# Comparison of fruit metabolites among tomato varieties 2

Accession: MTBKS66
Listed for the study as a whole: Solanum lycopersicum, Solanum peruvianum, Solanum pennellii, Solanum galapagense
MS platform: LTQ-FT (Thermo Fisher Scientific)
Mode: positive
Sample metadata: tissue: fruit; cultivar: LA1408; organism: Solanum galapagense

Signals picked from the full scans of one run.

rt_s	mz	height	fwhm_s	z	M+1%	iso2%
10	311.002	5.3e4	6	-	-	-
10	266.958	8.5e3	9	-	-	-
14	1115.572	7.8e3	15	-	-	-
17	553.253	8.4e3	12	-	-	-
19	265.954	7.0e4	16	-	-	-
19	810.937	3.7e4	10	-	-	-
19	415.449	1.5e4	10	-	-	-
19	1361.770	1.1e4	10	-	-	-
19	1218.513	8.6e3	9	-	-	-
19	308.978	6.4e3	18	-	-	-
19	610.315	5.9e3	22	-	-	-
21	811.438	1.7e4	18	-	-	-
21	553.588	5.2e3	6	-	-	-
23	553.264	5.2e4	13	-	-	-
23	540.605	9.4e3	10	-	-	-
23	812.921	9.4e3	15	-	-	-
24	1123.645	5.4e3	10	-	-	-
30	1101.697	6.9e4	12	-	-	-
30	307.990	4.6e3	22	-	-	-
32	821.418	6.1e3	12	-	-	-
33	810.379	5.0e4	12	2	78	-
35	611.295	7.5e4	12	1	11	-
35	607.272	7.6e3	12	-	-	-
38	1114.555	2.1e4	13	2	76	-
38	1217.509	7.8e3	20	-	-	-
38	553.588	7.3e3	23	-	-	-
38	378.026	5.0e3	13	-	-	-
41	1124.683	2.3e4	21	-	-	-
41	1139.658	1.4e4	40	1	93	-
41	1115.022	5.1e3	18	-	-	-
42	265.954	5.6e4	16	-	-	-
44	309.005	5.0e4	18	-	-	-
45	811.386	1.6e4	9	-	-	-
45	810.971	4.8e3	29	-	-	-
47	1123.643	8.1e3	14	-	-	-
47	812.923	7.3e3	12	-	-	-
49	376.034	6.8e3	20	-	-	-
50	265.954	6.8e4	18	-	-	-
50	269.948	2.3e4	58	-	-	-
50	311.992	2.2e4	27	-	-	-
52	312.000	5.3e3	17	-	-	-
52	608.975	3.7e3	12	-	-	-
53	810.467	5.8e3	12	-	-	-
59	1217.500	6.6e3	12	-	-	-
61	610.314	4.4e3	9	-	-	-
62	312.999	1.6e4	12	-	-	-
62	1219.570	1.1e4	16	-	-	-
62	811.888	5.1e3	23	-	-	-
64	415.450	1.1e4	20	-	-	-
64	308.978	6.1e3	8	-	-	-
65	311.002	5.9e4	48	-	-	-
65	810.380	5.0e4	17	-	-	-
65	308.004	4.2e4	18	-	-	-
65	1360.768	9.0e3	9	-	-	-
65	570.315	6.2e3	9	2	82	-
65	309.988	5.8e3	9	-	-	-
67	547.938	6.2e3	17	-	-	-
67	540.604	5.4e3	17	3	92	-
67	811.455	4.8e3	9	-	-	-
69	553.266	3.5e4	39	-	-	-
69	1218.579	1.3e4	29	-	-	-
70	376.035	8.2e3	50	-	-	-
70	810.468	6.6e3	63	-	-	-
72	541.284	7.7e3	16	-	-	-
73	235.188	4.1e3	20	-	-	-
75	307.991	3.3e3	14	-	-	-
78	553.600	2.8e4	11	-	-	-
78	579.272	6.5e3	20	-	-	-
78	1119.745	5.9e3	11	-	-	-
81	1495.785	8.5e3	12	-	-	-
81	312.006	4.9e3	11	-	-	-
87	267.951	6.0e4	12	-	-	-
87	818.396	9.0e3	5	-	-	-
87	1102.664	8.6e3	26	-	-	-
87	810.845	6.5e3	25	-	-	-
87	312.000	4.0e3	26	-	-	-
89	378.036	7.1e4	23	-	-	-
89	265.954	5.9e4	37	-	-	-
89	269.948	2.2e4	46	-	-	-
89	380.033	2.2e4	43	-	-	-
89	1115.064	1.8e4	34	-	-	-
89	834.914	1.6e4	22	-	-	-
89	1361.265	1.4e4	17	-	-	-
89	1123.639	7.3e3	26	-	-	-
89	811.454	7.3e3	11	-	-	-
89	812.921	6.4e3	11	-	-	-
90	310.006	5.7e3	37	-	-	-
93	811.905	1.3e4	54	-	-	-
93	1361.766	1.1e4	14	-	-	-
98	810.381	5.0e4	23	-	-	-
98	312.999	1.7e4	17	-	-	-
98	1103.710	1.5e4	122	-	-	-
98	1219.570	8.7e3	16	-	-	-
98	235.174	3.8e3	19	-	-	-
99	265.954	5.4e4	12	-	-	-
99	1119.732	8.7e3	27	-	-	-
99	1080.892	7.8e3	25	-	-	-
99	1218.509	5.2e3	8	-	-	-
101	1495.773	7.7e3	14	-	-	-
101	611.269	5.5e3	19	-	-	-
103	1360.767	6.4e3	8	-	-	-
104	267.951	5.2e4	20	-	-	-
109	540.939	4.5e3	11	-	-	-
112	610.315	4.2e3	31	-	-	-
114	267.952	5.3e4	23	-	-	-
114	415.200	9.3e3	13	-	-	-
114	571.330	7.7e3	6	-	-	-
114	811.887	4.7e3	26	-	-	-
114	309.936	3.0e3	11	-	-	-
115	553.923	4.1e3	36	-	-	-
115	312.002	3.7e3	11	-	-	-
120	611.300	7.3e3	11	-	-	-
123	819.924	5.8e3	8	-	-	-
125	267.951	9.4e4	16	-	-	-
125	265.954	8.4e4	29	-	-	-
125	311.002	7.5e4	31	-	-	-
125	376.039	6.6e4	38	1	14	-
125	540.614	5.9e4	6	3	70	-
125	553.599	4.3e4	38	-	-	-
125	610.295	3.2e4	23	-	-	-
125	415.198	3.1e4	6	-	-	-
125	269.948	2.5e4	26	-	-	-
125	415.449	1.9e4	6	-	-	-
125	811.438	1.8e4	42	-	-	-
125	579.272	1.5e4	24	-	-	-
125	609.241	1.4e4	36	-	-	-
125	611.278	1.4e4	131	-	-	-
125	553.253	1.3e4	28	-	-	-
125	379.040	1.3e4	45	-	-	-
125	612.291	1.2e4	11	-	-	-
125	540.604	9.6e3	16	-	-	-
125	1219.570	9.4e3	16	-	-	-
125	811.454	6.8e3	27	-	-	-
125	608.271	5.7e3	23	-	-	-
128	812.927	8.5e3	29	-	-	-
128	1217.511	5.8e3	11	-	-	-
130	309.001	7.7e3	43	-	-	-
130	818.396	5.5e3	32	-	-	-
131	310.007	4.1e3	29	-	-	-
133	308.004	3.2e4	10	-	-	-
133	269.948	2.0e4	10	-	-	-
135	810.882	4.1e4	17	-	-	-
135	312.999	1.7e4	34	-	-	-
135	1361.768	1.3e4	18	-	-	-
135	223.383	9.6e3	12	-	-	-
136	810.937	2.9e4	22	-	-	-
136	611.264	5.3e3	17	-	-	-
140	311.002	5.1e4	15	-	-	-
141	376.034	8.6e3	15	-	-	-
141	1119.737	8.4e3	50	-	-	-
141	641.272	6.9e3	31	-	-	-
141	818.387	5.0e3	30	-	-	-
141	811.454	4.7e3	8	-	-	-
143	380.034	1.8e4	66	-	-	-
143	553.924	3.9e3	12	-	-	-
145	269.948	1.8e4	14	-	-	-
145	541.283	7.8e3	54	-	-	-
145	821.412	6.6e3	10	-	-	-
145	810.469	4.7e3	40	-	-	-
150	1114.564	1.3e4	46	-	-	-
150	377.042	7.4e3	8	-	-	-
150	1362.262	5.5e3	15	-	-	-
152	267.951	5.6e4	20	-	-	-
152	834.916	1.4e4	30	-	-	-
152	1123.642	5.8e3	10	-	-	-
152	540.601	5.4e3	7	-	-	-
155	309.005	4.6e4	8	1	10	-
155	265.951	5.9e3	10	-	-	-
155	812.930	4.7e3	24	-	-	-
157	376.039	5.0e4	20	-	-	-
157	553.601	2.9e4	30	-	-	-
158	821.413	5.7e3	17	-	-	-
162	1361.260	1.3e4	5	-	-	-
162	1495.782	1.1e4	13	-	-	-
165	810.985	3.7e3	15	-	-	-
167	1080.892	6.3e3	17	-	-	-
167	153.999	3.7e3	15	-	-	-
167	235.189	3.2e3	13	-	-	-
168	309.005	5.0e4	22	-	-	-
170	834.421	1.0e4	25	-	-	-
170	1115.075	9.8e3	20	-	-	-
172	267.951	6.1e4	25	-	-	-
172	821.918	7.4e3	15	-	-	-
172	1123.639	5.1e3	15	-	-	-
172	307.991	4.9e3	8	-	-	-
173	547.939	1.0e4	7	-	-	-
175	312.000	4.9e3	53	-	-	-
179	265.954	5.7e4	14	-	-	-
179	811.440	1.3e4	20	-	-	-
179	821.404	5.2e3	10	-	-	-
180	1217.572	2.4e4	98	1	85	-
180	308.009	4.7e3	22	-	-	-
182	553.264	2.8e4	14	-	-	-
182	1080.564	1.0e4	17	-	-	-
184	571.331	4.6e3	15	-	-	-
185	265.954	5.3e4	19	-	-	-
185	843.462	6.1e3	20	-	-	-
185	268.955	5.1e3	12	-	-	-
189	1119.736	8.5e3	66	-	-	-
189	610.316	3.4e3	7	-	-	-
